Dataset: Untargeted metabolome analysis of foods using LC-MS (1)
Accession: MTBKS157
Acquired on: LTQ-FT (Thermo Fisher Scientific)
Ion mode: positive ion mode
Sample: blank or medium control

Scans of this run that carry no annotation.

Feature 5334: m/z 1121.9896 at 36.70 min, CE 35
424.953 3
452.308 11
572.213 10
658.367 8
666.992 8
679.074 14
746.108 11
766.046 6
778.229 16
778.985 3
878.086 28
878.730 6
879.403 2
897.503 7
970.070 7
989.947 100
991.234 2

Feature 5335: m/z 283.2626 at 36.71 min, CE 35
120.941 3
128.958 5
137.017 7
149.023 3
152.856 4
163.187 5
168.934 4
173.092 4
176.950 9
191.221 11
195.136 8
212.934 3
229.079 5
237.018 10
239.164 2
242.301 2
247.210 27
251.946 2
254.868 6
265.127 100

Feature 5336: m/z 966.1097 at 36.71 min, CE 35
487.184 100
935.099 31
947.513 90

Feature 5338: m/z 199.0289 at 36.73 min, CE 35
69.071 6
83.029 15
93.015 8
94.045 4
96.935 18
98.006 6
98.856 6
100.062 23
111.025 10
113.914 3
120.837 16
122.010 10
127.974 5
139.055 14
140.055 2
141.005 2
143.163 8
152.971 3
155.995 11
157.927 100
163.067 23
171.141 18
174.950 8
180.072 5
181.020 38
182.008 9

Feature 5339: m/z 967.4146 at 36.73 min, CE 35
749.579 20
854.143 4
905.656 15
922.201 21
949.163 100
950.602 5

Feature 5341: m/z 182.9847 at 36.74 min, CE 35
141.912 100

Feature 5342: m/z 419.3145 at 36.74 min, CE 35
148.888 18
184.844 4
210.978 6
242.297 8
251.158 10
259.166 10
274.871 100
291.145 10
294.774 7
299.868 8
313.236 6
345.129 20
350.429 14
375.170 8
376.430 21
378.276 60
379.833 19
390.992 41
396.275 24
401.271 55

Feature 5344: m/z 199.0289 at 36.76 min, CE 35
68.883 2
70.023 7
82.962 7
83.911 3
93.115 6
95.960 6
100.104 7
107.062 3
111.005 4
113.964 7
121.105 2
128.950 4
138.965 5
157.984 100
163.086 4
164.049 3
181.157 11

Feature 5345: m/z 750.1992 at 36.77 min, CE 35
517.234 100
656.947 31
687.700 36
711.438 85
731.612 63
735.536 38

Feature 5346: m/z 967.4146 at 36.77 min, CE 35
288.904 76
293.348 22
602.748 28
813.939 31
894.731 12
912.579 100
922.985 49
950.326 74

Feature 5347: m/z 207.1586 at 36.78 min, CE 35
88.911 8
107.074 6
133.002 38
145.010 33
147.072 6
150.948 100
159.048 2
164.860 3
179.060 4
189.090 9

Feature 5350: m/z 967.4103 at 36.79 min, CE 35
351.058 43
905.499 100

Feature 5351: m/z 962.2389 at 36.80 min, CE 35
782.880 32
890.914 52
925.522 27
930.121 100
944.077 18
944.757 83
959.487 26

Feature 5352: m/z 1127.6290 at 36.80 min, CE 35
375.844 21
667.487 100
783.777 25

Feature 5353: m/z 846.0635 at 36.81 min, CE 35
424.668 23
804.170 100
809.469 31

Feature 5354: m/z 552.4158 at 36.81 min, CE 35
150.866 76
290.078 55
327.544 40
492.204 100

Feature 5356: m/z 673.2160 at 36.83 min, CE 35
638.156 100
655.603 82

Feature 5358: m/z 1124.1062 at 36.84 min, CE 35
879.260 61
880.309 17
958.257 14
1050.972 58
1085.916 100
1105.587 24

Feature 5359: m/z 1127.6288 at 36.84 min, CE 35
976.057 100

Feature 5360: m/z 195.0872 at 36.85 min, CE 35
133.053 8
138.030 100
163.039 2
174.127 5
177.137 10

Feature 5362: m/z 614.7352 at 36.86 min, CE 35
327.079 58
444.435 35
468.042 88
488.895 59
502.962 17
522.479 60
535.500 100
550.711 40
566.372 21
579.686 100
596.025 17
597.164 34

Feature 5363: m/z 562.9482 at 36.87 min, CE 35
480.696 45
517.730 100
545.460 28

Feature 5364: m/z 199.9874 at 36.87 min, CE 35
98.045 4
158.888 100
181.159 3
182.146 10
182.937 3

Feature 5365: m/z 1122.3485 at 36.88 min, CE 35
342.086 3
352.253 3
361.660 2
451.070 10
554.041 3
646.051 6
678.257 8
758.217 11
776.205 17
778.373 5
779.221 7
790.402 8
878.648 16
879.310 12
890.196 43
970.284 13
990.005 100
990.948 40
1051.888 3

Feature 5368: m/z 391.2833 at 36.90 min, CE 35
148.987 76
150.112 31
167.008 16
168.004 13
181.041 5
261.733 5
278.885 15
279.875 100
288.089 6
295.079 3
311.043 10
333.225 6
342.859 6
344.936 11
346.823 3
350.986 13
356.984 7
374.254 3
389.158 8

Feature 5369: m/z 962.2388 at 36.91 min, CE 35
489.562 32
757.530 33
927.559 100
936.567 5

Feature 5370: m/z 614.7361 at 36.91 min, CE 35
291.757 64
344.207 18
465.527 37
467.957 19
469.058 33
532.915 11
539.165 13
569.023 64
572.486 78
576.319 57
588.808 14
596.326 100
596.971 96
597.773 35
605.681 37

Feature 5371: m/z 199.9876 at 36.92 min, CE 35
96.923 8
100.024 2
106.095 3
116.155 13
158.893 100
164.108 3
182.194 11

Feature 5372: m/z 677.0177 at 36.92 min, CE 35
341.321 6
558.277 27
596.438 32
613.135 6
623.010 100
624.101 59
631.195 52
631.982 43
634.735 29
635.734 71
639.055 12
640.879 8
649.204 10
658.781 39
659.899 13

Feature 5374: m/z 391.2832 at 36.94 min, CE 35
138.153 8
145.827 15
149.072 100
150.090 55
167.011 76
167.884 49
185.179 30
261.023 71
261.881 37
279.240 8
280.099 85
328.672 18
347.113 15
351.304 8
364.413 7
374.025 26

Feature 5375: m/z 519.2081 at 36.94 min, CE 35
261.829 19
271.139 89
356.905 15
450.974 9
453.053 31
460.984 27
471.133 31
477.872 9
493.955 11
501.022 100
502.315 8

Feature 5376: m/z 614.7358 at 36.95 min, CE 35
356.990 59
357.927 10
433.361 37
439.500 30
472.307 26
511.396 34
567.831 31
568.870 18
570.291 10
578.190 58
579.427 44
595.558 68
596.749 100
599.832 21
604.768 48
606.929 83

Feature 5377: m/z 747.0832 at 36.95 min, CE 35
519.863 69
576.027 15
650.110 44
657.882 15
701.220 100

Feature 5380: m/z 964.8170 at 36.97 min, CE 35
617.245 21
784.518 5
842.839 7
850.928 100
901.140 53
928.750 39
933.608 39
954.384 51

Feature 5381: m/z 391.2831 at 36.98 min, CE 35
121.838 9
148.999 100
150.009 52
166.915 43
168.005 33
262.259 6
279.064 86
280.067 78
294.731 8
303.133 10
356.709 17
375.078 33

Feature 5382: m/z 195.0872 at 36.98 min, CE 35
74.031 7
88.982 4
132.963 8
137.925 100
139.121 4
149.055 9
151.081 10
152.895 2
153.828 7
165.892 4
177.163 5

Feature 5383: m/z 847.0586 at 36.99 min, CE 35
760.735 21
785.411 39
788.754 100
803.326 25
824.492 12
828.507 69
845.285 9

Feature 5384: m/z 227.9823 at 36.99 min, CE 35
99.971 2
186.888 40
209.127 100
210.195 30

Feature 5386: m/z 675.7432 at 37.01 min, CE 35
252.822 13
554.599 16
607.153 46
621.282 100
640.683 65
658.472 85

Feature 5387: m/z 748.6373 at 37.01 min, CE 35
285.247 81
296.161 45
514.188 100
572.074 70
657.542 18
